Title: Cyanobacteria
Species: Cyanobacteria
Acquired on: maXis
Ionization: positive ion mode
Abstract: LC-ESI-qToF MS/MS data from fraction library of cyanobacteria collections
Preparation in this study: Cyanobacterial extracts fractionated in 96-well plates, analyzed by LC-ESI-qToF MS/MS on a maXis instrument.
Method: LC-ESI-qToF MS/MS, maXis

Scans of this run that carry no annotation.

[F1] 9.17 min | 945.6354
547.232:999 363.094:678 639.402:629 347.093:615 731.376:566 774.431:496 634.281:468 172.059:461 802.441:454 463.139:447 928.541:447 239.245:405 291.870:405 329.224:398 535.158:398 632.406:391 746.397:384 391.262:377 831.454:377 203.051:370 430.910:370 472.169:363

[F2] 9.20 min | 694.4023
676.347:999 677.351:487 678.356:198 601.330:114 600.330:113 617.334:91 501.221:84 691.430:66 502.221:65 602.349:62 616.326:59 465.225:53 589.345:46 676.435:44 383.220:38 503.239:37 618.327:37 591.342:33 545.362:33 159.085:31 285.139:31 273.188:30

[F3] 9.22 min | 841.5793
226.953:999 702.858:949 681.417:928 682.436:918 566.888:858 807.521:858 495.578:777 430.914:767 838.518:767 494.562:686 735.430:666 253.190:575 423.151:565 484.327:555 591.799:555 680.465:555 695.427:555 634.869:545 327.245:535 839.506:525 703.729:514 775.010:514

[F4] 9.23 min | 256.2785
221.019:999 213.867:816 147.114:802 198.251:788 132.864:774 221.973:774 191.177:633 241.150:619 47.004:591 105.068:577 230.986:549 137.128:507 195.130:507 228.013:492 238.252:492

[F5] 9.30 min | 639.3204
535.271:999 579.259:748 508.279:736 421.246:621 552.278:577 422.239:497 551.263:454 553.269:438 465.221:426 554.274:410 451.210:398 504.236:386 507.274:378 536.268:378 580.264:362 475.243:354 466.232:306 622.291:306 407.218:290 594.275:286 452.222:283 523.229:279

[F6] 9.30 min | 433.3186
226.948:999 389.267:581 251.125:431 381.040:372 431.277:326 421.755:307 181.034:294 291.143:294 119.086:287 147.109:287 184.885:287 205.016:287 431.779:281 219.065:274 277.213:268 361.233:268 362.922:268 387.247:268 402.208:261 100.964:255 151.959:255 245.137:255

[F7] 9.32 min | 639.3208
535.267:999 536.277:985 579.257:888 552.269:797 621.267:792 507.274:628 451.210:565 422.246:507 503.245:497 553.267:492 580.262:492 538.264:391 595.297:372 561.247:362 467.248:338 450.260:323 465.219:304 342.276:290 466.220:290 482.003:280 421.232:270 145.023:265

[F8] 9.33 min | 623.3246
573.252:999 564.271:710 605.269:674 592.263:644 545.247:638 477.226:626 535.262:602 621.445:554 499.213:530 503.243:511 486.216:488 563.263:403 574.249:397 435.250:391 546.257:367 577.281:343 459.212:337 427.748:331 433.369:325 550.256:325 139.077:319 207.136:319

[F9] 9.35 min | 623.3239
546.259:999 573.252:948 545.257:926 564.273:656 226.947:642 503.239:605 620.255:532 606.288:496 430.912:474 477.227:474 445.729:445 252.876:437 347.225:430 240.088:423 574.257:423 341.136:416 237.253:408 257.199:401 277.234:394 563.252:394 179.109:386 187.115:379

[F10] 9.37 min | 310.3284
256.262:999 123.119:890 193.159:554 220.281:504 231.059:479 217.093:470 236.099:470 243.946:462 193.120:453 143.029:445 151.110:445 252.238:445 245.266:437 295.131:428 218.194:412 271.131:412 252.915:403 255.164:403 267.098:403 290.896:395 298.192:395 117.088:369

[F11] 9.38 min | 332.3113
309.169:999 117.075:980 208.092:980 283.218:980 329.222:942 236.105:924 285.218:924 166.087:848 267.141:811 188.026:754 208.118:754 109.097:716 209.150:697 256.265:678 266.098:678 173.124:659

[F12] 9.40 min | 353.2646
310.307:999 313.288:962 235.224:700 117.073:662 215.103:662 311.103:650 217.110:637 220.938:637 295.282:637 257.119:624 183.113:562 203.109:562 243.175:550 251.091:550 278.175:525 288.915:500 163.112:487 277.180:475 233.150:450 239.093:450 309.217:450 326.058:450

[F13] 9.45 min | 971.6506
883.501:999 363.084:599 969.581:581 953.572:463 884.501:440 659.364:431 547.222:313 968.682:300 731.364:286 841.451:281 954.562:281 360.091:272 125.131:263 99.045:254 494.563:254 969.635:254 842.471:250 585.308:245 145.114:241 929.398:241 77.071:236 261.106:236

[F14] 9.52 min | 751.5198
663.386:999 749.460:689 664.391:447 653.375:392 748.503:341 733.461:335 551.293:325 335.257:287 226.951:242 493.248:239 510.300:233 715.442:233 681.413:226 623.388:223 359.218:220 552.320:220 173.076:217 734.478:217 709.370:214 157.097:207 735.544:207 395.305:198

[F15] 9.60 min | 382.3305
279.199:999 205.056:960 125.096:884 215.051:864 288.156:864 309.298:864 243.933:788 295.797:749 380.186:749 316.172:730 300.019:711 379.150:711 272.982:672 360.206:672

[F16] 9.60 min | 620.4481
202.131:999 601.439:868 181.093:710 249.143:657 319.272:657 617.935:657 567.762:631 315.196:618 193.078:605 132.995:579 286.257:579 508.062:579 606.379:579 374.225:566 587.440:566 617.424:552 398.207:539 552.430:539 335.185:526 341.154:526 406.940:526 488.334:526

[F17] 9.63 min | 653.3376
549.282:999 503.242:824 567.288:786 593.271:782 465.229:774 566.285:736 575.254:682 609.298:641 422.246:599 521.286:580 635.289:500 451.210:484 450.277:423 522.295:408 552.269:408 466.237:404 550.289:400 421.236:393 576.268:377 650.417:377 448.261:355 407.218:347

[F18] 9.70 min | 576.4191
573.338:999 371.155:736 574.377:666 130.069:575 356.912:525 288.913:515 422.263:515 565.416:494 439.258:474 507.299:464 320.180:454 346.791:454 573.903:454 543.313:444 155.027:434 311.251:434 316.182:434 573.262:434 437.352:424 484.239:424 209.129:403 299.165:403

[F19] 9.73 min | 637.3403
559.267:999 560.271:815 430.914:544 619.288:496 587.264:469 362.922:371 620.292:352 549.289:341 621.298:301 158.960:249 226.948:237 473.232:232 518.227:228 463.214:224 577.293:214 635.379:214 422.247:193 521.248:182 578.283:172 522.293:170 550.265:161 515.246:157

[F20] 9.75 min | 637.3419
559.270:999 619.290:726 560.272:496 587.264:324 620.291:270 473.231:179 588.265:134 549.286:122 561.274:111 503.240:107 459.219:91 578.288:88 550.286:87 621.296:86 515.241:86 499.216:86 422.243:78 517.227:77 486.209:70 504.243:68 485.232:66 605.277:63

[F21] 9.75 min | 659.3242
600.265:999 538.228:432 599.261:416 628.248:403 641.272:387 627.251:367 609.248:312 537.227:306 539.209:274 642.262:258 610.246:251 482.200:235 629.263:229 555.276:216 331.160:203 588.289:200 571.259:197 524.810:193 536.354:193 657.363:193 459.246:187 583.261:187

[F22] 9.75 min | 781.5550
693.420:999 779.499:814 541.299:807 469.274:718 203.046:622 373.106:577 301.091:555 694.417:518 385.174:481 485.276:459 315.112:422 213.149:407 399.169:407 227.952:392 373.159:392 261.198:377 183.029:370 434.327:370 763.512:363 327.101:355 525.143:355 302.090:340

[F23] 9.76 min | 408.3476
406.724:999 282.896:979 145.100:959 341.243:920 221.111:899 153.093:820 406.242:800 280.157:779 366.328:779 303.071:759 321.724:720 394.402:540

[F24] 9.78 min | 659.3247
599.258:999 600.269:911 601.273:892 627.260:735 540.219:642 657.360:617 537.208:573 602.269:466 226.951:407 533.352:397 641.273:397 277.175:343 541.225:338 543.192:333 513.317:318 359.277:314 278.172:309 593.562:279 657.446:279 162.936:274 571.352:274 444.225:270

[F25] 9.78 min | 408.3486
342.184:999 334.150:879 207.214:861 308.105:861 247.230:809 154.987:775 328.174:775 361.279:775 275.229:741 231.209:723 254.096:723 207.019:706 271.068:706 311.226:706 341.243:706 147.114:689 257.186:689 277.177:689 305.212:689 174.054:672 253.069:655 255.204:637

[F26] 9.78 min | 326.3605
256.262:999 252.054:196 257.250:166 299.867:159 227.079:155 243.883:148 270.285:144 213.195:141 239.234:133

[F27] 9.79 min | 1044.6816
659.284:999 660.287:434 362.920:180 226.950:127 244.029:91 227.949:89 316.118:81 197.078:78 565.274:78 303.071:77 839.819:72 495.591:70 537.211:70 796.797:70 661.294:69 206.092:67 400.816:67 906.846:67 541.250:66 657.844:66 158.965:64 548.871:64

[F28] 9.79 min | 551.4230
282.313:999 509.965:964 303.167:894 341.286:894 309.252:876 188.102:859 543.388:841 544.905:841 161.117:824 177.164:824 417.743:824 232.124:771 233.168:771 288.923:771 221.141:736 375.196:719 498.200:719 346.090:701 549.385:701 275.196:683 417.243:683 349.814:666

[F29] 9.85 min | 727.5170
725.446:999 313.272:883 363.170:844 261.146:718 361.237:631 524.819:592 561.357:582 724.447:572 198.864:543 179.036:514 692.631:514 249.151:505 309.220:495 391.254:495 449.251:485 641.407:485 725.404:485 389.180:475 412.216:475 457.771:475 145.100:466 238.084:466

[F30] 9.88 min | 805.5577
759.466:999 677.424:944 679.403:842 497.306:714 760.470:612 719.439:586 678.426:453 787.493:447 789.500:361 637.396:351 498.312:319 226.950:304 569.335:277 503.217:264 710.412:264 373.110:246 638.401:238 563.467:222 531.264:217 681.413:209 277.176:204 421.177:201

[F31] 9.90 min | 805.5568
759.470:999 497.311:880 787.499:617 569.332:588 226.949:580 679.399:571 760.470:547 678.438:543 695.438:522 570.334:506 803.494:465 315.107:452 788.503:419 719.442:374 401.149:358 721.447:345 363.194:333 598.373:325 301.092:308 185.046:300 680.395:296 549.256:288

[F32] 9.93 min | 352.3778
350.187:999 313.290:565 350.270:530 314.299:285 269.739:260 265.251:250 277.224:245 311.887:245 142.126:240 274.939:240 198.181:235 240.264:235 335.327:235 117.968:230 129.124:225 350.332:225 156.137:220 163.148:220 294.724:220 331.302:220 337.331:220 111.079:215

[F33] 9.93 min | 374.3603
372.234:999 355.185:908 305.160:890 184.887:763 305.919:727 351.182:727 105.069:636 304.924:636 372.178:618

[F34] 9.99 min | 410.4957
371.159:999 96.084:756 146.104:695 108.089:646 223.071:646 179.108:597 107.087:536 186.223:524 223.095:524 357.174:524 376.766:524 389.281:524 245.081:512 407.333:512 163.987:487 341.668:475 214.884:463 327.251:463 344.245:463 331.264:439 352.278:439 391.345:439

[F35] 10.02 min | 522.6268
519.355:999 520.577:981 475.312:537 148.990:518 267.217:472 271.324:472 424.297:444 485.474:444 318.870:435 480.513:426 179.084:416 454.324:416 520.366:416 394.031:407 488.820:407 504.362:407 515.363:407 506.380:398 327.197:379 483.235:379 520.659:370 384.309:361

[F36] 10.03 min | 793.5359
517.274:999 518.274:558 320.860:323 790.510:286 226.950:225 341.213:222 791.505:208 151.075:198 333.253:182 517.604:182 181.120:175 789.522:175 315.263:168 658.376:168 159.113:165 533.279:165 241.199:161 337.232:161 361.241:161 336.137:158 556.761:158 309.217:155

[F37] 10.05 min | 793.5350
517.280:999 518.287:327 790.522:321 789.519:315 313.280:268 791.525:251 331.279:221 467.368:215 539.274:212 791.428:197 90.973:191 302.202:183 249.058:177 470.529:171 226.948:159 309.203:159 96.990:156 654.475:156 361.064:153 630.438:153 259.060:150 333.300:150

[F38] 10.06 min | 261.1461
184.003:999 259.284:836 216.094:815 259.114:734 255.157:714

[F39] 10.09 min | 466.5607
464.305:999 464.280:938 463.261:863 264.285:802 394.340:802 463.778:757 185.074:726 448.346:726 409.321:711 228.238:696 447.799:681 400.813:666 214.255:620 231.076:620 357.281:620 432.078:620 241.097:605 291.884:605 426.355:605 463.301:605 315.914:590 106.878:575

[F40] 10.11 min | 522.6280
520.576:999 253.890:568 252.902:547 255.074:547 520.426:547 216.135:515 187.110:505 341.210:494 184.889:463 218.980:463 249.146:463 394.218:452 241.085:442 220.083:431 271.321:400 519.391:400 223.137:389 227.196:389 252.177:389 265.163:389 270.316:389 487.337:379

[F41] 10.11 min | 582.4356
580.358:999 139.028:904 275.137:888 392.197:888 536.580:856 376.968:825 511.275:761 571.910:745 404.812:713 562.222:713 447.340:698 448.325:698 530.603:698 136.003:682 446.868:682 363.132:666 406.752:666 367.217:634 551.313:618 563.511:618 174.154:602 200.860:602

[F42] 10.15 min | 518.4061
473.317:999 361.191:682 305.129:480 474.322:352 417.254:196 362.190:142 249.063:123 306.136:102 515.347:94 368.152:65 473.378:60 357.190:59 243.946:55 456.262:55 257.787:52 304.143:51 164.894:50 240.051:50 270.316:50 159.113:49 275.110:49 441.274:49

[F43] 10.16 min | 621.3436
146.114:999 619.429:520 561.280:472 562.293:404 219.177:397 618.521:370 547.254:363 346.862:349 593.275:349 146.160:342 592.269:329 150.125:322 99.116:308 446.221:308 517.359:308 567.905:301 326.119:294 495.313:294 506.228:287 575.275:287 447.219:281 460.224:281

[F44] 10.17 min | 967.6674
495.298:999 494.564:856 495.566:397 496.300:353 496.577:115 497.298:95 226.949:81 831.539:80 537.307:71 479.207:70 200.955:66 267.131:66 224.152:65 927.409:65 693.294:64 422.734:61 959.207:60 346.036:59 555.269:59 898.621:57 793.482:56 381.200:55

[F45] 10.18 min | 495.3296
226.950:999 362.926:388 242.288:247 169.073:193 493.555:193 233.153:168 493.293:161 336.009:156 243.281:138 385.466:138 413.258:138 417.511:138 268.299:136 399.169:136 492.542:136 408.669:131 191.073:129 454.779:129 349.174:126 314.161:124 315.348:119 414.255:119

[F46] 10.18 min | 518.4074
473.312:999 361.188:579 417.252:407 305.131:371 474.321:325 249.068:186 475.327:186 362.191:175 418.259:131 259.185:101 306.130:90 433.083:88 361.264:80 260.198:75 485.291:75 511.310:75 109.061:74 460.305:74 473.215:72 270.318:70 317.919:70 514.804:70

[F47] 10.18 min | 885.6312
495.297:999 494.565:534 496.299:431 413.264:427 497.318:171 414.269:165 495.566:132 226.950:98 496.574:76 415.285:73 253.079:72 425.952:67 882.571:67 398.247:65 499.329:65 263.099:64 335.105:64 640.638:64 613.482:62 294.020:61 379.065:61 714.363:61

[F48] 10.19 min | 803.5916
413.267:999 414.267:462 721.450:214 639.370:194 761.479:160 497.307:154 301.143:149 243.079:105 569.314:90 722.459:89 226.949:83 681.411:83 679.451:75 451.364:73 640.379:72 384.139:71 625.386:70 425.225:62 181.026:61 762.497:61 551.276:60 276.806:59

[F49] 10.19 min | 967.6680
494.569:999 495.297:447 495.569:314 843.474:314 496.299:225 537.314:186 496.581:170 226.949:151 417.215:126 513.257:124 243.054:119 329.026:115 424.899:115 560.301:112 337.170:110 437.651:110 448.182:110 536.321:110 499.298:101 566.885:101 299.065:99 324.999:99

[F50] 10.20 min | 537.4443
495.296:999 496.307:364 330.920:239 421.792:188 213.062:176 446.031:176 497.304:169 257.243:153 283.820:150 285.295:147 528.376:147 218.117:144 318.806:140 453.773:140 413.272:134 226.943:128 239.141:128 158.964:124 211.146:124 313.276:124 535.781:124 498.306:121

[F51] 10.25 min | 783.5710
301.090:999 385.181:948 469.272:841 226.951:781 373.106:753 541.299:641 433.325:595 765.506:581 569.313:567 542.300:534 681.434:525 413.184:521 669.408:521 709.461:465 362.932:409 781.501:376 430.176:367 271.078:362 388.117:353 543.313:335 185.040:325 499.249:316

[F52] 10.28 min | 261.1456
245.228:999 259.076:881 259.140:842 235.032:744 259.116:568

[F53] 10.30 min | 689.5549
686.450:999 687.483:932 467.379:578 395.219:494 226.948:477 229.140:387 488.877:365 557.362:365 488.367:342 685.467:342 387.171:326 382.778:320 543.391:297 494.355:292 513.670:292 242.083:286 472.952:286 668.992:281 233.752:275 366.201:269 501.362:269 556.881:269

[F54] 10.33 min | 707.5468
311.137:999 263.127:824 226.952:736 705.480:692 300.788:648 435.271:587 507.361:587 505.340:508 619.510:473 698.052:464 363.278:456 704.475:456 253.110:447 139.035:438 397.170:438 642.930:438 703.458:430 495.280:421 495.568:421 519.256:421 575.352:421 138.032:403

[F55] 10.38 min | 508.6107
226.946:999 284.326:525 505.352:517 414.775:496 306.897:474 442.880:474 499.365:467 229.141:417 472.279:417 489.349:410 243.290:395 314.324:374 373.748:374 256.264:367 373.217:367 374.318:367 158.958:352 283.167:352 442.307:352 461.224:352 418.374:345 449.806:345

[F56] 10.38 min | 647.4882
335.179:999 645.485:754 226.950:306 313.265:253 392.209:249 337.187:233 442.864:222 465.109:218 391.214:199 231.098:195 456.908:195 611.391:191 158.965:187 320.879:184 574.378:184 583.881:180 247.102:176 210.109:172 430.392:172 568.298:172 175.075:168 581.714:168

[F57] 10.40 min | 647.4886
645.489:999 335.183:989 442.863:706 336.183:612 645.427:565 391.206:507 611.426:455 644.435:418 627.439:392 306.891:377 444.863:366 260.883:356 337.188:345 430.904:345 507.367:345 645.893:345 469.531:335 379.914:314 631.494:314 313.281:309 641.404:309 226.951:298

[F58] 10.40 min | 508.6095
256.260:999 453.791:722 506.582:666 243.119:652 256.299:652 439.149:652 506.332:652 102.073:638 137.056:624 199.148:624 245.116:611 279.242:611 288.920:611 467.335:611 215.153:597 351.216:597 354.401:597 257.285:583 263.241:583 271.317:583 324.328:583 435.364:583

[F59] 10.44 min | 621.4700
619.448:999 589.445:470 619.384:350 618.444:324 226.949:302 163.035:291 313.269:261 486.363:242 311.297:231 277.182:220 587.423:213 135.081:205 393.275:198 218.759:194 484.175:190 508.539:190 277.894:186 556.899:186 314.281:183 365.230:183 346.166:179 478.503:179

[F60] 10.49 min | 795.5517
226.948:999 519.289:921 793.549:819 517.272:585 520.305:546 793.617:531 301.203:515 518.279:484 177.164:445 252.868:414 388.223:406 91.056:398 701.747:398 408.283:390 125.088:382 499.926:382 284.908:375 502.122:375 643.281:375 660.806:359 285.120:351 592.817:351

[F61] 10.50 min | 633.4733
349.199:999 430.911:724 226.950:677 158.965:631 362.928:478 285.241:368 350.205:351 498.896:288 405.228:279 631.425:262 534.756:254 134.086:229 147.037:216 178.090:216 241.166:216 363.162:216 291.186:203 146.073:199 256.211:190 630.434:190 342.749:186 301.221:178

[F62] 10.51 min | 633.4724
226.950:999 430.916:999 362.924:968 349.196:858 405.217:336 498.903:315 431.922:287 286.260:240 630.418:235 630.252:190 363.926:183 158.966:179 569.329:179 350.204:162 630.469:160 563.456:155 619.459:150 631.444:148 237.110:143 319.162:134 251.141:132 487.951:129

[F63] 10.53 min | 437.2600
184.891:999 154.967:805 186.889:761 372.833:746 360.326:716 106.070:671 167.173:671 321.863:656 219.133:642 375.154:627 434.289:597 165.085:582 178.116:582 228.202:582 267.156:552 406.218:552 419.400:552 435.348:552 320.144:537 200.961:522 434.468:522 435.248:522
